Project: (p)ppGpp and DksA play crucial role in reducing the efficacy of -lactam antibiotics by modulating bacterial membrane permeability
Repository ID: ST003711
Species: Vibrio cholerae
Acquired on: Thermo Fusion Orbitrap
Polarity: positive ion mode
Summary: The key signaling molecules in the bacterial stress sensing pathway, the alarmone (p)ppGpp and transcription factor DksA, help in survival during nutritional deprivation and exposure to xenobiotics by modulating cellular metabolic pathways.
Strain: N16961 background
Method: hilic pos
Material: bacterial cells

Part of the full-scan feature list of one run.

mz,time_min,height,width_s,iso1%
98.060,6.59,6.3e3,14,-
276.844,6.59,6.1e3,11,-
456.869,6.59,6.0e3,12,-
466.699,6.59,5.7e3,18,-
216.927,6.59,5.7e3,18,-
164.128,6.62,1.8e4,7,-
254.161,6.62,1.5e4,11,-
370.785,6.62,1.5e4,21,-
408.741,6.62,1.4e4,34,-
324.758,6.62,1.3e4,34,-
436.647,6.62,9.3e3,30,-
498.647,6.62,8.5e3,21,-
116.082,6.62,8.4e3,18,-
574.830,6.62,7.9e3,23,-
334.809,6.62,7.8e3,34,-
552.848,6.62,7.1e3,11,-
237.979,6.62,7.1e3,23,-
133.086,6.62,6.7e3,44,-
370.767,6.62,6.6e3,28,-
248.829,6.62,6.3e3,30,-
556.606,6.62,6.1e3,14,-
428.725,6.62,5.7e3,23,-
199.039,6.62,5.6e3,14,-
286.784,6.65,4.2e4,37,-
344.743,6.65,2.2e4,32,-
198.876,6.65,1.6e4,34,-
322.761,6.65,1.4e4,34,-
308.784,6.65,1.3e4,32,-
186.160,6.65,1.0e4,11,-
309.247,6.65,7.1e3,39,-
171.138,6.65,6.8e3,28,-
122.089,6.65,6.1e3,28,-
420.319,6.68,1.7e4,96,-
194.147,6.68,1.5e4,124,-
752.997,6.68,1.1e4,7,-
139.148,6.68,1.0e4,138,-
115.050,6.68,7.9e3,51,-
388.342,6.68,6.4e3,32,-
98.975,6.68,6.3e3,35,-
199.192,6.68,6.3e3,37,-
